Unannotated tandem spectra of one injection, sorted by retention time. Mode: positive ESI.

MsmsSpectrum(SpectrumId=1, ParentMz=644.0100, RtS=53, productMz=np.array([644.017, 546.275, 430.917, 427.147, 378.896, 373.165, 362.925, 336.022, 327.051, 313.035, 301.052, 245.051, 242.926, 227.955, 226.952, 207.054, 200.043, 192.077, 191.077, 177.062, 158.964, 106.951]), I=np.array([462, 46, 108, 51, 64, 42, 126, 48, 125, 117, 66, 81, 163, 52, 1000, 65, 120, 63, 521, 505, 231, 48]))

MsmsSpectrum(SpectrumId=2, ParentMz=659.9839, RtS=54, productMz=np.array([594.246, 413.138, 399.137, 387.142, 378.895, 362.919, 336.012, 327.054, 313.038, 259.060, 245.052, 242.928, 226.950, 219.086, 207.048, 200.039, 193.032, 192.078, 191.077, 177.060, 174.938, 158.963]), I=np.array([67, 77, 61, 96, 62, 92, 66, 179, 156, 74, 151, 274, 677, 84, 124, 172, 56, 92, 1000, 432, 77, 219]))

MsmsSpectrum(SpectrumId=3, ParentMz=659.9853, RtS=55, productMz=np.array([657.373, 609.065, 588.248, 495.224, 478.130, 463.027, 430.911, 386.153, 362.927, 327.055, 321.033, 313.041, 276.153, 242.924, 226.951, 207.045, 200.040, 192.082, 191.076, 177.058, 174.935, 158.963]), I=np.array([74, 84, 88, 100, 88, 85, 94, 96, 134, 98, 111, 232, 111, 88, 1000, 71, 309, 151, 731, 405, 110, 404]))

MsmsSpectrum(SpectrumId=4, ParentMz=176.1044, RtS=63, productMz=np.array([173.923, 160.078, 159.079, 149.088, 146.071, 136.054, 135.061, 131.077, 119.037, 117.077, 116.075, 115.091, 114.076, 114.057, 113.072, 110.074, 109.067, 109.045, 98.064, 97.085, 96.044]), I=np.array([30, 29, 107, 25, 27, 24, 30, 31, 34, 27, 130, 42, 88, 76, 1000, 132, 28, 40, 103, 44, 28]))

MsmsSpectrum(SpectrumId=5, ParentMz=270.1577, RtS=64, productMz=np.array([270.161, 253.132, 213.118, 212.114, 211.111, 210.128, 183.116, 165.104, 141.067, 120.082, 98.061]), I=np.array([138, 11, 10, 125, 1000, 53, 93, 83, 97, 18, 18]))

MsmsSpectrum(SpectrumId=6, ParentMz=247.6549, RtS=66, productMz=np.array([238.160, 237.134, 235.117, 232.126, 231.122, 230.154, 229.151, 221.140, 204.110, 203.124, 195.114, 183.147, 176.116, 166.059, 165.075, 162.100, 156.076, 139.084, 129.099, 112.085, 111.076, 110.071]), I=np.array([73, 65, 238, 152, 1000, 86, 305, 206, 55, 61, 71, 185, 279, 159, 58, 68, 102, 71, 73, 128, 78, 792]))

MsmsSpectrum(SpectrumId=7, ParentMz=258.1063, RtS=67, productMz=np.array([237.113, 223.120, 195.092, 187.112, 184.074, 175.086, 169.098, 166.063, 157.094, 156.081, 143.011, 136.083, 136.062, 129.101, 126.003, 124.997, 110.072, 105.100, 104.106, 99.033, 98.985, 95.064]), I=np.array([60, 54, 68, 50, 1000, 41, 53, 78, 47, 98, 53, 48, 54, 116, 49, 808, 188, 67, 618, 41, 173, 43]))

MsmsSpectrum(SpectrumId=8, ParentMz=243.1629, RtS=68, productMz=np.array([227.154, 226.137, 226.102, 225.142, 209.113, 209.083, 208.119, 207.124, 181.108, 181.037, 180.122, 180.100, 180.063, 166.099, 166.079, 147.123, 147.088, 131.125, 130.094, 129.109, 129.086, 127.096]), I=np.array([98, 294, 180, 97, 269, 280, 1000, 143, 975, 104, 419, 454, 112, 142, 95, 737, 195, 269, 489, 487, 198, 145]))

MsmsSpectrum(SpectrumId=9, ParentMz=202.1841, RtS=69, productMz=np.array([186.127, 185.065, 184.170, 175.114, 169.105, 157.106, 156.091, 155.081, 154.056, 146.113, 141.101, 140.035, 136.069, 123.115, 121.095, 114.104, 110.070, 103.088, 102.093, 97.035, 95.089, 95.062]), I=np.array([54, 46, 70, 104, 45, 47, 58, 64, 49, 73, 75, 43, 56, 130, 46, 48, 119, 128, 1000, 43, 48, 97]))

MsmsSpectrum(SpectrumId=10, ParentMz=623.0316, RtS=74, productMz=np.array([623.033, 558.018, 541.010, 540.006, 478.986, 477.990, 475.994, 457.986, 455.987, 415.973, 413.976, 395.967, 393.971, 353.958, 351.960, 331.955, 311.950, 291.940, 290.930, 289.944, 287.949]), I=np.array([1000, 288, 142, 936, 42, 383, 225, 64, 198, 121, 137, 36, 229, 37, 82, 108, 36, 35, 35, 70, 37]))

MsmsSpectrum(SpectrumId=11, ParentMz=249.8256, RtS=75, productMz=np.array([235.123, 234.124, 233.139, 231.124, 224.157, 223.156, 206.129, 195.113, 194.130, 193.099, 190.134, 179.136, 178.134, 175.118, 166.061, 138.067, 136.078, 129.103, 120.081, 112.087, 111.073, 110.072]), I=np.array([38, 180, 81, 98, 41, 468, 56, 163, 33, 32, 76, 45, 608, 49, 235, 50, 28, 65, 29, 31, 34, 1000]))

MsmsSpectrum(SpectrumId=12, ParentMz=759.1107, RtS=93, productMz=np.array([623.032, 622.029, 547.846, 539.999, 513.822, 489.522, 455.989, 253.081, 167.942, 140.082, 138.093, 138.072, 122.069, 121.066]), I=np.array([143, 1000, 13, 43, 14, 14, 23, 14, 14, 28, 75, 15, 21, 389]))

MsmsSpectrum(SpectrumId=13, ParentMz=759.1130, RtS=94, productMz=np.array([720.975, 644.041, 623.023, 622.031, 602.021, 477.003, 461.933, 453.114, 391.978, 294.124, 143.079, 140.063, 138.088, 136.034, 122.068, 121.065]), I=np.array([24, 23, 146, 1000, 27, 21, 25, 22, 31, 23, 22, 47, 50, 23, 58, 353]))

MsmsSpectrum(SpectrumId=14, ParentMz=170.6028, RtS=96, productMz=np.array([169.089, 156.071, 148.975, 143.075, 141.103, 131.070, 130.067, 123.080, 112.087, 111.073, 110.071, 109.026, 105.063, 103.053]), I=np.array([50, 47, 68, 141, 42, 46, 76, 294, 84, 92, 1000, 46, 48, 43]))

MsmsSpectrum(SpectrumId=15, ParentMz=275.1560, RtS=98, productMz=np.array([240.138, 210.123, 207.109, 200.139, 188.110, 187.107, 183.113, 181.140, 175.116, 173.129, 167.086, 157.108, 147.044, 143.116, 137.078, 137.042, 136.075, 130.106, 129.102, 119.050, 118.064, 110.070]), I=np.array([14, 14, 14, 50, 101, 1000, 23, 13, 20, 31, 14, 21, 49, 73, 75, 18, 826, 29, 307, 199, 18, 21]))

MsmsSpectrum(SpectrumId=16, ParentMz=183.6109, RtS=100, productMz=np.array([178.132, 165.053, 162.102, 159.966, 156.077, 147.043, 139.078, 137.079, 136.076, 131.977, 123.044, 120.054, 119.050, 118.068, 116.073, 114.055, 111.091, 111.073, 110.072, 95.050]), I=np.array([18, 23, 26, 10, 83, 19, 15, 19, 205, 12, 91, 20, 138, 17, 49, 19, 28, 69, 1000, 43]))

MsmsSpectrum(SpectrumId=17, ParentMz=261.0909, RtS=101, productMz=np.array([244.164, 233.130, 216.101, 198.094, 197.092, 195.110, 188.109, 157.108, 156.075, 155.082, 143.085, 141.064, 136.075, 135.068, 132.101, 130.090, 129.102, 120.083, 115.090, 113.071, 112.085, 110.071]), I=np.array([25, 58, 33, 158, 1000, 37, 59, 30, 47, 28, 29, 225, 72, 40, 105, 38, 30, 26, 64, 27, 54, 45]))

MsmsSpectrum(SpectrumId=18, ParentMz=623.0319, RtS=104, productMz=np.array([623.032, 559.022, 558.017, 541.008, 540.006, 478.990, 477.990, 475.995, 457.984, 455.987, 415.971, 413.977, 395.966, 393.970, 373.964, 353.956, 351.958, 331.954, 329.958, 290.928, 289.944]), I=np.array([1000, 38, 301, 125, 954, 52, 383, 225, 59, 187, 132, 116, 47, 201, 38, 43, 76, 87, 39, 37, 67]))

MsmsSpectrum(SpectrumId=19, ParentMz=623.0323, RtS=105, productMz=np.array([623.033, 558.017, 541.009, 540.006, 478.989, 477.989, 475.993, 457.984, 455.987, 415.972, 413.977, 393.970, 353.956, 351.961, 331.955, 329.957, 291.938, 289.943, 287.947]), I=np.array([1000, 291, 86, 937, 46, 363, 210, 56, 165, 138, 130, 187, 48, 71, 101, 36, 44, 51, 36]))

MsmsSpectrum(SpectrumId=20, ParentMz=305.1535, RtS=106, productMz=np.array([245.143, 244.141, 228.116, 227.114, 226.129, 214.132, 209.104, 203.103, 202.120, 201.126, 186.097, 185.093, 184.107, 173.127, 158.100, 155.116, 143.119, 137.077, 136.076, 129.103, 112.089, 110.070]), I=np.array([96, 661, 180, 1000, 28, 31, 152, 117, 58, 52, 39, 161, 26, 36, 28, 42, 44, 35, 277, 31, 31, 26]))

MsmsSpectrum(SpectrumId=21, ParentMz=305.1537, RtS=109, productMz=np.array([275.149, 245.146, 244.140, 231.121, 228.117, 227.114, 209.102, 203.103, 202.117, 201.120, 195.113, 192.082, 185.093, 173.128, 155.117, 140.084, 138.062, 137.075, 136.075, 129.103, 113.071, 104.054]), I=np.array([35, 29, 724, 33, 125, 1000, 85, 82, 35, 41, 50, 27, 125, 119, 60, 29, 27, 27, 188, 50, 28, 29]))

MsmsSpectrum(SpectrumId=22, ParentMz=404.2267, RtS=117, productMz=np.array([376.212, 323.147, 305.134, 299.168, 294.113, 266.126, 249.132, 248.109, 245.128, 244.128, 231.124, 227.104, 221.135, 186.087, 185.092, 171.078, 168.071, 156.128, 147.076, 130.048, 129.102, 110.073]), I=np.array([82, 84, 123, 71, 80, 187, 94, 100, 179, 1000, 460, 412, 87, 73, 78, 92, 90, 79, 493, 143, 73, 121]))

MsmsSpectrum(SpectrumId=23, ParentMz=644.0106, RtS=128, productMz=np.array([644.010, 584.030, 580.312, 487.219, 486.220, 457.206, 414.195, 339.116, 330.111, 301.013, 300.158, 244.165, 238.115, 226.151, 219.017, 211.068, 187.072, 171.082, 155.080, 143.124, 127.087, 115.052]), I=np.array([1000, 60, 99, 72, 108, 136, 61, 69, 105, 57, 66, 214, 64, 109, 80, 77, 59, 78, 65, 60, 76, 73]))

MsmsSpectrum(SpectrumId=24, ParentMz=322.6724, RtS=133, productMz=np.array([304.160, 300.122, 287.131, 275.057, 269.125, 226.120, 212.100, 187.070, 181.095, 176.113, 175.119, 174.136, 173.128, 171.075, 158.092, 144.119, 143.117, 143.080, 136.077, 120.080, 112.086, 110.069]), I=np.array([170, 111, 103, 114, 163, 132, 105, 174, 94, 114, 653, 137, 1000, 417, 203, 150, 702, 156, 118, 185, 246, 99]))

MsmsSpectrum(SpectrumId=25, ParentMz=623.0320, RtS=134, productMz=np.array([623.032, 558.016, 541.008, 540.006, 478.988, 477.990, 475.993, 457.982, 455.987, 415.972, 413.977, 393.971, 353.956, 351.961, 331.954, 329.959, 311.948, 291.939, 290.928, 289.943, 269.938]), I=np.array([990, 337, 119, 1000, 53, 432, 197, 60, 193, 119, 138, 212, 46, 77, 100, 44, 37, 47, 40, 65, 39]))

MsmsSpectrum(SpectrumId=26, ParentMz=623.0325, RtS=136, productMz=np.array([623.032, 558.017, 541.008, 540.006, 478.990, 477.990, 475.994, 457.983, 455.989, 415.972, 413.977, 395.968, 393.971, 373.966, 353.955, 351.960, 333.950, 331.954, 291.938, 290.929, 289.942, 287.948]), I=np.array([888, 339, 115, 1000, 51, 425, 224, 65, 228, 124, 153, 38, 214, 39, 47, 92, 37, 107, 42, 40, 67, 53]))

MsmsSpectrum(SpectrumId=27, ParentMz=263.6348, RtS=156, productMz=np.array([251.148, 245.162, 245.138, 244.170, 234.124, 228.116, 227.113, 226.150, 223.157, 214.155, 210.101, 209.103, 181.108, 178.135, 166.063, 157.136, 156.077, 143.119, 134.071, 118.063, 111.075, 110.072]), I=np.array([126, 34, 36, 95, 109, 166, 1000, 57, 81, 33, 55, 273, 85, 39, 192, 156, 158, 122, 38, 33, 125, 965]))

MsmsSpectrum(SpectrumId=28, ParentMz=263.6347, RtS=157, productMz=np.array([251.148, 245.138, 244.166, 234.125, 231.121, 228.116, 227.115, 223.155, 215.121, 209.104, 197.102, 181.113, 176.015, 166.061, 157.130, 156.079, 143.119, 129.101, 121.084, 113.073, 111.074, 110.072]), I=np.array([81, 32, 98, 82, 59, 77, 556, 55, 31, 164, 46, 32, 31, 124, 44, 46, 86, 46, 34, 41, 68, 1000]))

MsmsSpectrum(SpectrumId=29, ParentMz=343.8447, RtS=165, productMz=np.array([341.178, 266.161, 249.131, 248.151, 245.130, 244.165, 240.132, 229.118, 227.102, 226.157, 217.133, 199.110, 186.130, 183.112, 181.095, 155.091, 147.112, 130.087, 129.102, 120.080, 111.076, 110.071]), I=np.array([280, 210, 83, 91, 108, 713, 87, 93, 100, 130, 306, 158, 66, 70, 75, 110, 212, 161, 177, 274, 84, 1000]))

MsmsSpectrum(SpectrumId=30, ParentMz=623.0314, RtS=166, productMz=np.array([623.032, 559.019, 558.017, 541.010, 540.006, 478.991, 477.989, 475.992, 457.984, 455.988, 415.972, 413.977, 393.969, 353.956, 352.943, 351.959, 331.952, 289.945, 287.948]), I=np.array([1000, 38, 314, 104, 952, 48, 373, 238, 59, 183, 117, 133, 190, 63, 39, 85, 89, 57, 45]))

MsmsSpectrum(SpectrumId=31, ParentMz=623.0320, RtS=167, productMz=np.array([623.032, 558.017, 541.009, 540.006, 478.989, 477.990, 475.993, 457.985, 455.987, 415.972, 413.976, 395.967, 393.970, 373.965, 353.957, 351.958, 333.950, 331.952, 290.929, 289.944, 287.947, 269.935]), I=np.array([1000, 353, 107, 976, 60, 355, 223, 65, 194, 148, 135, 41, 237, 45, 47, 76, 38, 123, 39, 59, 45, 38]))

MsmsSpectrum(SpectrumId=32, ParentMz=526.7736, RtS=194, productMz=np.array([481.217, 472.272, 425.716, 380.222, 362.190, 361.198, 341.207, 318.669, 317.153, 313.157, 309.153, 251.152, 244.163, 244.127, 242.143, 226.114, 226.084, 223.156, 204.107, 203.102, 185.093, 110.073]), I=np.array([74, 71, 107, 82, 94, 159, 109, 67, 107, 86, 103, 129, 183, 297, 66, 163, 86, 388, 82, 1000, 64, 177]))

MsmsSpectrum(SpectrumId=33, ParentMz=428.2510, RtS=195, productMz=np.array([428.253, 374.202, 330.196, 266.161, 249.131, 244.130, 232.127, 231.125, 227.103, 217.116, 211.143, 205.137, 202.087, 197.096, 189.090, 183.147, 176.123, 155.084, 147.076, 130.086, 130.052, 110.072]), I=np.array([157, 139, 116, 171, 134, 383, 109, 1000, 204, 124, 99, 96, 94, 105, 153, 119, 160, 114, 286, 111, 96, 343]))

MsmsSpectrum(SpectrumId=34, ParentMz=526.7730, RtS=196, productMz=np.array([526.768, 484.212, 398.164, 379.206, 362.199, 361.198, 299.163, 270.189, 258.152, 251.148, 244.164, 240.137, 239.146, 227.118, 224.156, 223.156, 203.103, 155.087, 147.076, 138.065, 127.086, 110.072]), I=np.array([87, 104, 85, 138, 84, 96, 84, 150, 84, 135, 116, 160, 93, 96, 109, 221, 1000, 84, 98, 99, 99, 210]))

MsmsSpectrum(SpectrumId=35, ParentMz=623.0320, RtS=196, productMz=np.array([623.032, 559.017, 558.018, 541.009, 540.005, 478.987, 477.989, 475.993, 457.982, 455.986, 415.973, 413.976, 395.968, 393.970, 353.957, 351.960, 333.949, 331.953, 291.938, 289.943, 287.947, 269.937]), I=np.array([951, 39, 331, 115, 1000, 45, 384, 221, 64, 190, 156, 154, 43, 211, 43, 95, 44, 115, 41, 65, 51, 49]))

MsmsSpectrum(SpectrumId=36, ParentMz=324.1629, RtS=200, productMz=np.array([273.136, 272.135, 271.152, 255.112, 254.121, 249.136, 244.144, 231.124, 229.154, 213.087, 212.103, 200.151, 199.076, 195.079, 183.152, 175.121, 156.078, 141.100, 129.103, 116.071, 112.088, 110.072]), I=np.array([84, 1000, 79, 60, 32, 32, 37, 74, 128, 81, 33, 101, 43, 40, 96, 50, 31, 32, 46, 31, 56, 95]))

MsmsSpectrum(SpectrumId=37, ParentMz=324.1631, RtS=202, productMz=np.array([310.149, 292.166, 273.137, 272.135, 271.152, 255.107, 254.126, 231.122, 229.153, 227.114, 214.092, 213.087, 210.090, 200.150, 199.068, 195.079, 183.148, 183.124, 157.106, 129.103, 120.081, 110.071]), I=np.array([28, 29, 122, 1000, 80, 73, 38, 41, 112, 31, 21, 91, 27, 70, 30, 24, 90, 22, 29, 22, 33, 37]))

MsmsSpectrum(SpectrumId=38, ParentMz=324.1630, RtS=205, productMz=np.array([292.165, 274.138, 273.138, 272.135, 271.152, 255.108, 254.125, 245.150, 244.137, 229.155, 213.087, 212.102, 210.090, 200.151, 195.079, 183.148, 183.124, 178.089, 169.085, 157.108, 120.081, 112.087]), I=np.array([34, 23, 129, 1000, 73, 57, 33, 23, 25, 96, 81, 35, 31, 76, 31, 56, 38, 49, 28, 26, 23, 42]))

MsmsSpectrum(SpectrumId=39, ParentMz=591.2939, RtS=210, productMz=np.array([591.295, 589.314, 431.218, 424.713, 379.207, 362.199, 361.200, 333.149, 332.145, 314.135, 252.153, 251.150, 240.132, 235.092, 224.157, 223.155, 185.093, 178.132, 171.075, 157.096, 148.063, 110.071]), I=np.array([208, 66, 55, 95, 100, 43, 146, 228, 1000, 77, 42, 298, 120, 337, 62, 410, 233, 55, 47, 151, 68, 264]))

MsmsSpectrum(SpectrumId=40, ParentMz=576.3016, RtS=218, productMz=np.array([576.301, 574.318, 573.312, 545.320, 500.235, 420.219, 419.719, 405.722, 364.180, 363.176, 315.172, 314.170, 267.126, 266.125, 249.098, 235.119, 218.120, 217.118, 195.113, 183.149, 155.092, 110.072]), I=np.array([92, 42, 114, 31, 87, 39, 92, 54, 44, 238, 182, 1000, 32, 204, 44, 143, 43, 478, 38, 43, 68, 66]))

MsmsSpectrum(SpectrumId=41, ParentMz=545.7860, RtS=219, productMz=np.array([545.785, 465.256, 456.245, 402.228, 395.203, 374.173, 373.172, 368.203, 367.194, 366.693, 318.166, 311.182, 261.127, 260.124, 242.114, 204.105, 203.102, 185.093, 171.077, 169.133, 155.081, 127.087]), I=np.array([150, 53, 41, 52, 38, 42, 182, 61, 67, 157, 39, 87, 75, 592, 238, 110, 1000, 46, 62, 61, 397, 247]))

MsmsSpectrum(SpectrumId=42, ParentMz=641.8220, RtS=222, productMz=np.array([641.820, 631.276, 573.313, 533.766, 485.740, 485.240, 471.242, 428.698, 397.165, 391.173, 380.672, 380.171, 363.178, 315.174, 314.171, 296.161, 269.107, 266.125, 252.082, 235.119, 218.122, 217.118]), I=np.array([162, 47, 87, 41, 55, 97, 44, 41, 150, 34, 62, 150, 106, 160, 1000, 28, 178, 38, 28, 63, 36, 341]))

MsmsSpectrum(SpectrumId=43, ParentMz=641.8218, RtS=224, productMz=np.array([641.821, 631.277, 574.318, 573.314, 533.766, 485.741, 485.240, 471.241, 428.698, 397.165, 391.171, 380.672, 380.172, 363.177, 315.174, 314.171, 269.107, 266.124, 235.119, 218.122, 217.118, 195.113]), I=np.array([125, 48, 31, 83, 31, 45, 76, 35, 34, 141, 36, 57, 119, 82, 159, 1000, 177, 32, 64, 41, 363, 30]))

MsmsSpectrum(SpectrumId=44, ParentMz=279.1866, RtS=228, productMz=np.array([270.182, 267.182, 263.175, 257.168, 256.166, 238.155, 231.153, 230.150, 228.170, 227.139, 212.140, 210.160, 197.165, 195.112, 185.164, 185.128, 183.149, 181.134, 155.117, 130.105, 129.102, 116.071]), I=np.array([95, 52, 61, 43, 279, 50, 75, 522, 81, 62, 176, 185, 84, 64, 83, 44, 117, 56, 37, 68, 1000, 554]))

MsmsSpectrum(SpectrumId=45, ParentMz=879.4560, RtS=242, productMz=np.array([879.456, 722.393, 721.386, 693.354, 523.286, 512.254, 511.250, 505.277, 495.292, 455.232, 454.229, 426.234, 408.225, 357.176, 341.219, 325.151, 268.130, 256.128, 244.129, 187.108, 183.148, 155.081]), I=np.array([743, 51, 119, 89, 108, 125, 501, 56, 42, 198, 1000, 39, 33, 133, 47, 42, 50, 46, 36, 52, 48, 71]))

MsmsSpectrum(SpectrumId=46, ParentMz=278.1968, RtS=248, productMz=np.array([259.111, 257.168, 256.165, 254.150, 238.155, 232.117, 231.111, 230.157, 229.155, 228.170, 211.146, 210.160, 200.175, 197.130, 186.091, 183.149, 181.133, 136.076, 132.103, 130.105, 129.102, 120.081]), I=np.array([25, 41, 283, 123, 52, 20, 59, 130, 1000, 282, 39, 166, 20, 19, 20, 133, 48, 23, 21, 57, 596, 120]))

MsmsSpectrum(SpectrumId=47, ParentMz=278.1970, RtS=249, productMz=np.array([257.167, 256.166, 255.154, 254.150, 238.155, 231.114, 230.158, 229.155, 228.170, 227.138, 226.155, 211.145, 210.160, 200.175, 183.149, 181.134, 165.138, 136.075, 130.106, 129.102, 120.081, 110.073]), I=np.array([45, 284, 25, 108, 59, 39, 129, 1000, 275, 31, 25, 62, 206, 25, 126, 40, 25, 38, 57, 691, 144, 24]))

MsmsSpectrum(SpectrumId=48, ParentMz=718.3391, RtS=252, productMz=np.array([718.340, 716.362, 715.345, 660.805, 597.317, 587.284, 586.198, 543.254, 457.158, 428.212, 392.199, 392.165, 391.197, 341.182, 331.160, 302.170, 253.129, 245.127, 245.077, 244.127, 171.077, 110.072]), I=np.array([393, 95, 121, 93, 81, 78, 84, 146, 121, 1000, 87, 78, 336, 113, 90, 130, 71, 84, 93, 146, 86, 130]))

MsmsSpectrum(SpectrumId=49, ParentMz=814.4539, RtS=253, productMz=np.array([760.424, 742.414, 730.414, 518.305, 517.302, 488.293, 487.291, 441.253, 440.250, 418.233, 388.223, 339.192, 322.184, 321.181, 303.169, 293.185, 291.169, 263.174, 245.132, 244.129, 216.122, 180.102]), I=np.array([68, 40, 39, 75, 238, 51, 164, 72, 302, 65, 57, 41, 41, 226, 43, 129, 123, 39, 111, 1000, 40, 54]))

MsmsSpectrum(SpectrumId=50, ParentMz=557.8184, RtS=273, productMz=np.array([511.324, 427.254, 426.752, 366.221, 365.217, 338.225, 337.223, 328.212, 327.210, 326.206, 263.139, 252.134, 245.128, 244.165, 236.147, 235.144, 229.156, 218.137, 217.133, 183.149, 155.081, 136.075]), I=np.array([104, 93, 173, 119, 495, 125, 646, 113, 146, 98, 231, 200, 414, 543, 148, 957, 187, 155, 1000, 239, 145, 959]))

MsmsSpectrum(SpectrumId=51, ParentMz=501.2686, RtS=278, productMz=np.array([468.242, 421.171, 339.202, 310.212, 292.129, 275.103, 272.160, 258.107, 254.149, 249.159, 230.113, 229.154, 226.118, 216.142, 215.139, 213.087, 197.128, 181.097, 169.133, 155.081, 136.076, 127.087]), I=np.array([83, 164, 65, 86, 320, 81, 278, 88, 60, 103, 351, 710, 101, 102, 1000, 71, 281, 224, 316, 255, 476, 159]))

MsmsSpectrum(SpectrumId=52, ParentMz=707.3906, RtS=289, productMz=np.array([707.391, 601.841, 601.337, 600.834, 543.805, 543.305, 486.762, 438.234, 425.273, 397.207, 326.208, 284.124, 244.128, 230.114, 229.154, 214.118, 211.144, 187.125, 186.123, 183.149, 169.096, 116.070]), I=np.array([65, 78, 179, 310, 120, 152, 91, 73, 70, 84, 174, 119, 90, 79, 300, 342, 190, 65, 1000, 141, 121, 195]))

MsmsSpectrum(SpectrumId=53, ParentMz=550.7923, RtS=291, productMz=np.array([484.290, 464.285, 399.202, 366.221, 365.218, 360.191, 338.226, 337.223, 263.139, 252.134, 245.128, 240.171, 236.147, 235.144, 231.117, 230.113, 217.133, 213.087, 183.149, 155.082, 136.076, 133.061]), I=np.array([23, 20, 70, 50, 238, 37, 64, 330, 87, 97, 96, 35, 22, 158, 110, 1000, 114, 129, 119, 100, 138, 37]))

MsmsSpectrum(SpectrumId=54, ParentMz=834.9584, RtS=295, productMz=np.array([834.957, 787.396, 731.379, 730.377, 689.898, 689.397, 686.397, 625.877, 625.378, 624.876, 617.293, 422.174, 421.172, 293.130, 292.129, 275.103, 230.158, 229.154, 197.128, 181.097, 169.133, 136.076]), I=np.array([1000, 87, 96, 209, 89, 130, 90, 77, 241, 305, 129, 158, 639, 91, 699, 89, 90, 671, 109, 176, 87, 268]))

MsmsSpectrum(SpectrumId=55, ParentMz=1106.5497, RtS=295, productMz=np.array([1106.550, 1103.584, 1102.582, 1101.579, 991.487, 839.448, 732.374, 731.372, 714.345, 703.377, 619.291, 618.288, 601.263, 596.329, 595.327, 594.323, 505.205, 489.271, 376.185, 366.221, 365.219, 261.123]), I=np.array([1000, 179, 404, 335, 184, 142, 262, 656, 166, 129, 125, 372, 146, 168, 356, 282, 132, 135, 151, 99, 142, 118]))

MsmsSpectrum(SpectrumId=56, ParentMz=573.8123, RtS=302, productMz=np.array([476.248, 475.746, 475.245, 474.744, 472.290, 455.266, 427.220, 426.720, 426.217, 425.711, 425.210, 344.183, 342.182, 292.166, 245.128, 229.118, 227.103, 217.134, 199.144, 199.108, 172.153, 171.149]), I=np.array([36, 169, 531, 1000, 39, 75, 40, 127, 291, 36, 88, 145, 60, 28, 58, 33, 101, 61, 176, 61, 38, 348]))

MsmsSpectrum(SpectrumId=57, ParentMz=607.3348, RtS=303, productMz=np.array([594.326, 581.345, 408.191, 399.202, 376.221, 366.220, 365.218, 338.226, 337.223, 252.134, 245.128, 231.116, 230.113, 217.133, 213.159, 213.087, 211.144, 185.164, 183.149, 155.081, 136.076, 133.061]), I=np.array([73, 37, 30, 52, 39, 41, 169, 37, 211, 63, 74, 117, 1000, 65, 133, 116, 30, 103, 71, 45, 80, 32]))

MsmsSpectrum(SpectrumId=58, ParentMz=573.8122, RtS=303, productMz=np.array([486.270, 476.247, 475.746, 475.245, 474.743, 472.293, 455.264, 426.718, 426.217, 425.709, 425.211, 345.184, 344.181, 342.180, 245.128, 227.103, 217.134, 215.139, 199.144, 199.108, 172.152, 171.149]), I=np.array([39, 39, 198, 543, 1000, 56, 81, 135, 330, 38, 90, 44, 167, 55, 89, 121, 79, 87, 194, 83, 44, 401]))

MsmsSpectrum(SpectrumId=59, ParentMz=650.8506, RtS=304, productMz=np.array([610.343, 609.340, 595.327, 594.326, 581.347, 463.256, 399.202, 366.221, 365.219, 337.224, 301.195, 300.193, 252.134, 245.129, 244.129, 231.116, 230.114, 217.133, 213.088, 201.124, 183.150, 173.128]), I=np.array([36, 95, 43, 123, 43, 44, 40, 44, 185, 202, 37, 245, 36, 52, 35, 100, 1000, 36, 103, 251, 58, 91]))

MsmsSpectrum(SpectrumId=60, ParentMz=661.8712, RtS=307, productMz=np.array([593.362, 584.324, 583.322, 497.313, 496.310, 455.263, 398.247, 397.243, 383.228, 355.160, 342.181, 298.174, 296.198, 246.116, 245.113, 244.128, 230.113, 229.154, 209.092, 199.107, 197.127, 120.080]), I=np.array([43, 61, 168, 52, 132, 74, 28, 133, 94, 41, 50, 72, 36, 103, 1000, 44, 48, 106, 28, 29, 35, 27]))

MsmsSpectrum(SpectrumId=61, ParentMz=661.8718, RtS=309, productMz=np.array([584.324, 583.322, 555.325, 497.311, 496.313, 455.264, 430.229, 397.241, 384.229, 383.228, 355.160, 342.181, 298.174, 286.175, 246.117, 245.112, 244.128, 230.156, 230.113, 229.155, 155.080, 120.081]), I=np.array([56, 153, 43, 51, 139, 68, 44, 149, 48, 164, 46, 65, 79, 58, 119, 1000, 112, 47, 107, 235, 61, 53]))

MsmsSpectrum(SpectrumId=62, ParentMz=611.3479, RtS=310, productMz=np.array([584.326, 583.323, 555.330, 492.317, 472.291, 455.265, 427.269, 395.265, 355.162, 344.182, 342.182, 296.197, 246.116, 245.113, 229.154, 227.103, 217.133, 209.092, 199.144, 197.128, 171.149, 169.133]), I=np.array([89, 220, 41, 66, 59, 124, 48, 98, 48, 82, 129, 196, 128, 1000, 66, 57, 39, 39, 88, 135, 50, 66]))

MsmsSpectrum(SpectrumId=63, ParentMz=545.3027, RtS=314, productMz=np.array([530.298, 399.202, 384.232, 383.229, 337.223, 300.192, 286.176, 263.138, 261.125, 255.168, 245.128, 235.145, 230.158, 229.155, 217.133, 202.126, 201.123, 183.150, 173.129, 155.082, 136.076, 127.086]), I=np.array([55, 111, 166, 635, 62, 307, 267, 87, 83, 57, 186, 103, 139, 1000, 160, 73, 780, 63, 656, 203, 98, 59]))

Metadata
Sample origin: Cutibacterium acnes
Instrument: maXis
Study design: Monocultures and cocultures of the skin bacteria Cutibacterium acnes and Staphylococcus aureus were grown anaerobically in BHI medium with XAD16 resin. The study asks how coculture changes the secreted metabolite profile compared with monocultures and medium controls.
Treatment: monoculture
Setting: anaerobic
Material: culture XAD16 extract
Strain: KPA171202
Extract: methanol-water (4:1)
Method: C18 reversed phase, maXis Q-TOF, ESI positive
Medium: BHI with XAD16
Study: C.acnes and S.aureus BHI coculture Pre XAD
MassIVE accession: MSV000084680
